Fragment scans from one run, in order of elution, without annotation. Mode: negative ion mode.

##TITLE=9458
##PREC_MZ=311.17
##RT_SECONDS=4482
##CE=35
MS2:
169.92	0.13
182.95	1.00
184.02	0.16
197.08	0.11
198.08	0.10
213.28	0.08
241.22	0.07
247.46	0.07
249.29	0.12
251.08	0.06
267.17	0.28
282.99	0.11
293.35	0.90
311.38	0.08

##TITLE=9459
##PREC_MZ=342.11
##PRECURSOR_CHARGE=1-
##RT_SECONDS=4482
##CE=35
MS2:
143.07	0.05
161.96	0.08
179.13	0.17
180.03	0.16
182.96	0.05
197.06	0.05
263.53	0.05
279.29	0.05
298.17	0.09
306.11	0.05
311.17	0.05
323.31	1.00
324.29	0.37
325.35	0.14

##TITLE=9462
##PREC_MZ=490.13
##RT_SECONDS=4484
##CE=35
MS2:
291.96	0.05
389.30	0.04
416.05	0.05
443.27	0.16
444.30	0.18
445.13	0.12
445.96	0.04
447.17	0.08
452.33	0.05
454.28	1.00
455.18	0.04
467.92	0.05
471.14	0.06
472.05	0.08

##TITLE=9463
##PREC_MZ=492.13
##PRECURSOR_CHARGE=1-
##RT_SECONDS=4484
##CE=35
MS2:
304.10	0.05
311.23	0.04
375.40	0.04
382.59	0.04
402.25	0.04
409.46	0.03
431.96	0.07
445.47	0.25
446.23	0.07
448.29	0.04
454.32	0.37
456.18	1.00
473.81	0.07
474.46	0.12

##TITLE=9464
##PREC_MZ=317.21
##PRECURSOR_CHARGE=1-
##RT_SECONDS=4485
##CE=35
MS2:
299.26	1.00

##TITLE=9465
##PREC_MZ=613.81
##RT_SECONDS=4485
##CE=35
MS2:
526.04	0.71
526.75	0.33
528.45	0.40
536.90	0.67
540.11	0.70
567.07	0.84
568.16	0.44
569.24	1.00
570.12	0.56
575.94	0.47
585.04	0.31
595.47	0.66
596.47	0.46
606.35	0.51

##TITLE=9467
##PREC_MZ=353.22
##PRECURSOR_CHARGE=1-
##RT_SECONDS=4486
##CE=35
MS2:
183.04	0.06
257.16	0.04
259.26	0.15
262.90	0.05
277.33	0.03
289.33	0.04
307.10	0.12
309.29	0.15
317.25	0.11
317.88	0.03
335.31	1.00
336.27	0.04
337.27	0.24
353.38	0.05

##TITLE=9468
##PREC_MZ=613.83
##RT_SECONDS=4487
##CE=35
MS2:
444.41	0.17
476.87	0.19
493.95	0.17
500.90	0.17
523.23	0.32
567.66	0.52
568.88	0.29
570.23	0.24
578.29	0.21
589.87	0.50
590.65	0.42
595.35	1.00
596.29	0.32
599.44	0.25

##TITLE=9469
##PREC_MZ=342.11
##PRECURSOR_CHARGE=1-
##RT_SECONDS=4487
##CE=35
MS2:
112.86	0.05
119.03	0.11
142.95	0.07
178.95	0.20
179.93	0.22
185.09	0.08
193.10	0.07
199.20	0.07
297.44	0.15
298.37	0.04
323.28	1.00
324.37	0.34
325.35	0.18
326.26	0.06

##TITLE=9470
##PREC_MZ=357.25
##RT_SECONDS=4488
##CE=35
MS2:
151.05	0.03
214.97	0.04
243.07	0.02
271.18	0.04
285.38	0.06
287.44	0.03
295.40	0.03
301.16	0.03
311.15	0.02
313.13	0.07
323.17	0.09
339.27	1.00
340.27	0.03
341.27	0.16

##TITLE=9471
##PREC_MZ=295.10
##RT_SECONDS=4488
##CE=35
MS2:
100.95	0.11
112.95	0.36
139.04	0.12
143.03	0.15
160.98	0.72
162.98	0.12
187.08	0.13
215.18	0.13
223.14	0.12
231.24	0.11
251.03	0.81
267.30	0.15
277.20	1.00
279.12	0.19

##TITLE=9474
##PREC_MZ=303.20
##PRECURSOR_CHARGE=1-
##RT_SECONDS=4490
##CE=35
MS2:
285.21	1.00
287.21	0.03

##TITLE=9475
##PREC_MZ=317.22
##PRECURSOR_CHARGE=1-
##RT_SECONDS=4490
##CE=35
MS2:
299.26	1.00
301.23	0.02

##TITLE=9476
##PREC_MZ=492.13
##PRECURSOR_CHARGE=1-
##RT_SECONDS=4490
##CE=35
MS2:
407.12	0.02
445.55	0.06
446.54	0.05
453.75	0.04
454.36	0.50
455.34	0.14
456.29	1.00
474.51	0.10

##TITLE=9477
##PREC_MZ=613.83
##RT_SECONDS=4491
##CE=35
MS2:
312.31	0.19
399.20	0.19
522.27	0.14
545.15	0.12
554.72	0.24
566.13	0.22
567.10	0.70
568.16	0.16
569.21	0.30
575.29	0.30
576.91	0.33
577.87	0.24
585.90	0.54
595.54	1.00

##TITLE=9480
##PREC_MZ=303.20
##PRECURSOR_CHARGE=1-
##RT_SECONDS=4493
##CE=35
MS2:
285.24	1.00
287.20	0.03

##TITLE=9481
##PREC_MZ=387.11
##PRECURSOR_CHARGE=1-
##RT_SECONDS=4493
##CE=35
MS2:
341.24	1.00
342.47	0.03
351.03	0.05
368.67	0.08
369.44	0.10

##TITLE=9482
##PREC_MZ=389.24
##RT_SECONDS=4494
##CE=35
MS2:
205.01	0.10
218.97	0.14
227.07	0.05
233.23	0.11
247.39	0.05
261.23	0.13
275.25	0.11
289.22	0.33
317.12	0.08
328.53	0.10
330.18	0.05
343.25	0.42
371.20	1.00
372.32	0.10

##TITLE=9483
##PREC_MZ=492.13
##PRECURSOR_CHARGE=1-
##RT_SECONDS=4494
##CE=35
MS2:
201.09	0.03
381.47	0.02
445.59	0.07
454.22	0.55
455.22	0.27
456.28	1.00
474.34	0.07
483.58	0.03

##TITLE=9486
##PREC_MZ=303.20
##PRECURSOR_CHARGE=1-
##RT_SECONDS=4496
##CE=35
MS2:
285.23	1.00
287.30	0.03

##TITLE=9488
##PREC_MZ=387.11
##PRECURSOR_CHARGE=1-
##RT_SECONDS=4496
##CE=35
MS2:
160.97	0.02
319.26	0.03
341.14	1.00
342.40	0.04
351.25	0.03
368.18	0.05
369.25	0.13
371.38	0.02

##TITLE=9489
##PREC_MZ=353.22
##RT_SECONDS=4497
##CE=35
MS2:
182.94	0.06
193.23	0.03
222.99	0.04
243.04	0.04
259.34	0.09
283.38	0.05
285.26	0.03
295.19	0.03
306.94	0.06
309.38	0.11
311.44	0.08
317.20	0.05
335.34	1.00
337.13	0.19

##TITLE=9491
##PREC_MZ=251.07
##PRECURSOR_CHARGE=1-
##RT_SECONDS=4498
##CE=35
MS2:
174.12	0.12
182.94	0.09
195.18	0.10
196.30	0.09
207.12	0.44
208.15	0.29
209.19	0.23
210.18	0.07
215.05	0.07
216.90	0.20
222.06	0.30
223.34	0.14
233.07	0.12
251.13	1.00

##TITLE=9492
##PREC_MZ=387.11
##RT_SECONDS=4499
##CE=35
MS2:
290.13	0.02
303.09	0.02
327.49	0.03
340.63	0.05
341.27	1.00
342.39	0.02
343.26	0.05
351.34	0.04
359.32	0.02
368.46	0.04
369.22	0.14
371.57	0.02

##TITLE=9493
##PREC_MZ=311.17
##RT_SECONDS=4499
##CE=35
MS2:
170.15	0.06
183.00	0.97
184.07	0.25
198.24	0.10
209.14	0.05
239.13	0.08
241.05	0.05
247.17	0.05
249.30	0.17
264.82	0.08
267.09	0.24
292.55	0.08
293.20	1.00
311.26	0.08

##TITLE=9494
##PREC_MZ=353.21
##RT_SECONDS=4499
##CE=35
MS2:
241.23	0.04
243.06	0.06
256.80	0.05
259.31	0.16
265.12	0.05
271.06	0.04
279.18	0.04
297.23	0.04
306.99	0.07
309.30	0.07
310.15	0.08
325.05	0.04
335.20	1.00
337.25	0.16

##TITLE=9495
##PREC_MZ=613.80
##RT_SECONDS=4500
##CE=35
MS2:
211.05	0.46
233.13	0.24
294.72	0.33
341.92	0.30
412.33	0.24
540.05	0.28
544.69	0.20
553.33	0.61
554.47	0.33
567.06	0.87
567.96	0.46
583.73	1.00
595.26	0.95
596.30	0.36

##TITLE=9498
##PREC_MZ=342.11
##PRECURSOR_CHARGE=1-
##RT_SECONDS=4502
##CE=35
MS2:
170.97	0.05
178.94	0.40
180.09	0.13
183.01	0.04
261.45	0.04
282.13	0.05
297.32	0.09
298.22	0.04
299.28	0.04
321.77	0.07
323.20	1.00
324.27	0.45
325.13	0.42
326.11	0.16

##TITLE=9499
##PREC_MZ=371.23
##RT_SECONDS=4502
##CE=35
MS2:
241.13	0.02
267.14	0.02
269.19	0.03
291.37	0.03
311.14	0.07
313.93	0.04
314.65	0.04
325.22	0.08
326.98	0.08
329.13	0.05
335.22	0.02
343.09	0.06
353.22	1.00
355.34	0.07

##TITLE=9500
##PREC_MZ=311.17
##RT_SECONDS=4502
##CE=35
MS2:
182.99	1.00
184.02	0.31
196.94	0.12
198.03	0.09
247.35	0.18
249.21	0.16
253.20	0.09
267.12	0.30
268.02	0.06
273.87	0.07
275.23	0.08
283.18	0.06
293.28	0.84
311.21	0.08

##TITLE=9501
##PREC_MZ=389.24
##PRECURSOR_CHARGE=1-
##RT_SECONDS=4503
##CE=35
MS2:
233.14	0.09
261.32	0.36
274.78	0.11
275.39	0.18
293.51	0.09
295.34	0.10
301.13	0.11
303.25	0.12
343.21	0.36
345.10	0.10
353.43	0.09
358.28	0.09
371.33	1.00
372.38	0.23

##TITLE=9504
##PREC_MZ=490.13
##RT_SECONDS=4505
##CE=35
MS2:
393.87	0.03
401.38	0.02
444.26	0.02
446.72	0.02
452.44	0.03
454.25	1.00
472.46	0.06
475.16	0.03

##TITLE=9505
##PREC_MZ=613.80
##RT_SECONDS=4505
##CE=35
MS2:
337.16	0.19
389.48	0.22
493.42	0.53
513.26	0.35
519.64	0.16
521.57	0.20
553.40	0.17
567.69	1.00
575.66	0.58
578.42	0.55
582.04	0.26
591.21	0.26
595.15	0.77
595.96	0.52

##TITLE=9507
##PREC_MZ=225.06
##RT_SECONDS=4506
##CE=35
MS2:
97.06	0.03
108.80	0.02
179.07	0.30
181.19	0.14
182.38	0.03
197.20	0.08
207.06	1.00
209.02	0.04

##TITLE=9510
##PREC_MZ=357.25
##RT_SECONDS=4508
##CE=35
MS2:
185.12	0.02
187.20	0.04
229.32	0.02
285.14	0.03
297.20	0.02
299.21	0.03
311.16	0.03
312.62	0.04
313.37	0.06
321.27	0.06
323.28	0.07
339.24	1.00
339.92	0.04
341.35	0.13

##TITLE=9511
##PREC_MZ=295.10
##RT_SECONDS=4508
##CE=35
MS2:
113.04	0.44
126.93	0.47
138.49	0.26
160.82	0.25
175.10	0.24
199.33	0.26
235.03	0.35
237.18	0.30
251.12	0.89
259.89	0.45
267.42	0.26
276.72	0.25
277.34	1.00
278.07	0.33

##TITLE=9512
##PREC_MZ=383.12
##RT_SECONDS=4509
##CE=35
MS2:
179.17	0.03
233.28	0.02
239.69	0.02
295.41	0.03
311.30	0.02
321.24	0.10
323.07	0.32
325.35	0.03
336.98	0.06
339.28	0.08
341.10	1.00
347.13	0.05
365.13	0.09
367.31	0.02

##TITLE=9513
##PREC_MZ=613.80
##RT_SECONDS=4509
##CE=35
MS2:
271.10	0.53
361.38	0.36
418.16	0.53
467.06	0.33
523.31	0.55
529.22	0.39
553.27	0.60
567.47	0.48
568.82	0.35
570.10	0.23
571.02	0.35
575.88	0.45
595.14	0.60
605.06	1.00

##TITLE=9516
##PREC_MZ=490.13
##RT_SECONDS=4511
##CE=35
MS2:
419.19	0.03
430.11	0.03
443.16	0.02
444.24	0.04
445.31	0.03
452.28	0.04
454.31	1.00
460.12	0.02
471.42	0.03

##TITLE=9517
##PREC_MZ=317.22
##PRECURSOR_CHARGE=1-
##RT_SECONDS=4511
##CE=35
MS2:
272.96	0.03
299.23	1.00
301.25	0.03

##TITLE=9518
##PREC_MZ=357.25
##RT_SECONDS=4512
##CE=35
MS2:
213.24	0.02
215.02	0.03
271.26	0.02
297.19	0.03
299.15	0.04
300.96	0.03
311.17	0.03
313.20	0.06
323.38	0.05
339.26	1.00
341.30	0.17

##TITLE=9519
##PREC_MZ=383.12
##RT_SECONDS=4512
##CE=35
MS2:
112.88	0.02
196.94	0.04
265.27	0.03
284.02	0.02
295.36	0.08
311.09	0.02
323.13	0.45
337.30	0.07
339.24	0.14
341.23	1.00
347.13	0.08
364.36	0.03
365.32	0.16

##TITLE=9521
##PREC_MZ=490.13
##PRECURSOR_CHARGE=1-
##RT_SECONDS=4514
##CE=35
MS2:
443.51	0.04
452.00	0.03
453.10	0.02
454.31	1.00

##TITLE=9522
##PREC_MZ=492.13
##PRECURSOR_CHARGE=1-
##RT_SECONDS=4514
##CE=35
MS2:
397.07	0.03
407.32	0.02
429.26	0.02
445.89	0.03
454.24	0.53
455.39	0.16
456.34	1.00
457.22	0.02
462.52	0.02
473.23	0.03
474.13	0.05

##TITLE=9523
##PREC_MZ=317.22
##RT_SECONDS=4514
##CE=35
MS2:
273.11	0.03
299.27	1.00
301.18	0.03

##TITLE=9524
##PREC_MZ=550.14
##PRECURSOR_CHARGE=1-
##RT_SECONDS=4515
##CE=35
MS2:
201.81	0.18
219.87	0.64
401.65	0.11
433.61	0.10
442.39	0.11
444.14	0.09
452.52	0.13
454.33	0.90
503.42	0.20
506.16	0.15
513.31	0.12
514.32	1.00
531.83	0.30
540.69	0.36

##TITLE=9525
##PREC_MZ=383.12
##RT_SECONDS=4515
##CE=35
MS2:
160.82	0.04
277.02	0.04
289.40	0.05
311.35	0.04
321.37	0.07
323.23	0.36
325.29	0.03
337.25	0.13
339.28	0.17
341.20	1.00
345.36	0.04
355.36	0.05
364.69	0.13
365.37	0.17

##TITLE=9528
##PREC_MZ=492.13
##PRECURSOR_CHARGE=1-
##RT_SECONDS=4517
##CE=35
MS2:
412.68	0.02
445.44	0.06
446.26	0.04
454.23	0.28
455.17	0.25
456.34	1.00
457.40	0.03
473.18	0.05
473.98	0.03

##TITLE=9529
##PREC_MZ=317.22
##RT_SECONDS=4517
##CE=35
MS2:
299.25	1.00
301.33	0.05

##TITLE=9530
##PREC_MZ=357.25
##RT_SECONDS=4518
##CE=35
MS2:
215.19	0.03
229.14	0.05
231.18	0.04
255.29	0.03
271.00	0.03
289.00	0.02
294.98	0.05
311.03	0.04
313.28	0.11
323.24	0.15
325.30	0.03
327.09	0.02
339.36	1.00
341.45	0.21

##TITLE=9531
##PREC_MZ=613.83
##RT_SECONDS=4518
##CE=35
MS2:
321.36	0.51
412.84	0.32
443.27	0.26
449.83	0.38
525.03	0.27
542.17	0.31
554.72	0.29
566.05	0.33
566.92	0.38
567.73	0.28
569.60	0.28
595.18	1.00
596.09	0.70
601.91	0.48

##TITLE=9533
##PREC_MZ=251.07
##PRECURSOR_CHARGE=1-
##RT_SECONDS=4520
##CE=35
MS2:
84.92	0.03
100.95	0.04
112.90	0.05
148.99	0.04
189.08	0.03
195.21	0.05
207.05	0.16
208.23	0.06
209.21	0.07
215.03	0.05
222.30	0.03
223.26	0.15
233.13	0.16
251.19	1.00

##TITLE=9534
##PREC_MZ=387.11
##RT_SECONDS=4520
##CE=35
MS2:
285.38	0.03
319.05	0.02
341.26	1.00
343.27	0.02
344.90	0.02
358.95	0.03
368.66	0.04
369.38	0.14

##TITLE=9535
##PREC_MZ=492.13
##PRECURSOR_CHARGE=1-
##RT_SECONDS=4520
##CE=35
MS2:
379.45	0.03
431.64	0.02
446.61	0.05
448.58	0.02
454.28	0.48
455.37	0.19
456.34	1.00
457.45	0.04
462.04	0.02
473.34	0.02
474.27	0.08

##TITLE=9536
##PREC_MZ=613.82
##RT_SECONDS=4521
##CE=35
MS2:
186.25	0.16
271.29	0.27
353.44	0.14
497.98	0.16
531.51	0.13
538.01	0.22
559.97	0.14
567.26	0.57
568.34	0.31
569.27	0.33
577.46	0.21
581.72	0.22
590.31	0.28
595.76	1.00

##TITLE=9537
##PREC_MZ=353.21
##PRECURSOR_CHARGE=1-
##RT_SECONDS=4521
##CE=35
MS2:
239.08	0.03
241.32	0.03
243.28	0.04
255.04	0.02
259.28	0.09
269.05	0.03
305.32	0.03
307.14	0.06
309.08	0.14
311.20	0.03
316.15	0.03
317.25	0.02
335.26	1.00
337.35	0.21

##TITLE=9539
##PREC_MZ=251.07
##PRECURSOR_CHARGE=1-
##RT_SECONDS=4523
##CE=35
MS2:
112.91	0.05
130.84	0.03
160.82	0.04
179.05	0.03
195.16	0.03
206.12	0.05
207.21	0.23
208.03	0.14
209.16	0.13
214.93	0.08
222.11	0.05
223.06	0.23
232.98	0.09
251.17	1.00

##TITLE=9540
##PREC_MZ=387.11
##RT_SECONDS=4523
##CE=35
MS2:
160.99	0.04
239.13	0.02
303.41	0.02
341.16	1.00
342.20	0.02
343.23	0.03
351.33	0.02
359.29	0.08
369.05	0.24
371.17	0.03

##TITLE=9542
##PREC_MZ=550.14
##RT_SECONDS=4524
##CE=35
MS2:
177.80	0.14
201.84	0.29
219.82	1.00
235.81	0.11
413.58	0.18
430.42	0.15
442.18	0.20
454.19	0.95
503.85	0.13
504.56	0.11
505.98	0.23
514.16	0.68
520.68	0.12
531.85	0.43

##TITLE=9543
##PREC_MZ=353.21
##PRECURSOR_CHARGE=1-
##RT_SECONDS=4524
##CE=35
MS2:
156.90	0.03
199.06	0.02
241.18	0.03
259.35	0.07
265.64	0.02
267.68	0.06
291.39	0.03
295.39	0.03
307.30	0.05
309.30	0.11
317.22	0.07
325.09	0.03
335.29	1.00
337.28	0.23

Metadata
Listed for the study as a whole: food metagenome, blank sample
Mass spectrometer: LTQ-FT (Thermo Fisher Scientific)
This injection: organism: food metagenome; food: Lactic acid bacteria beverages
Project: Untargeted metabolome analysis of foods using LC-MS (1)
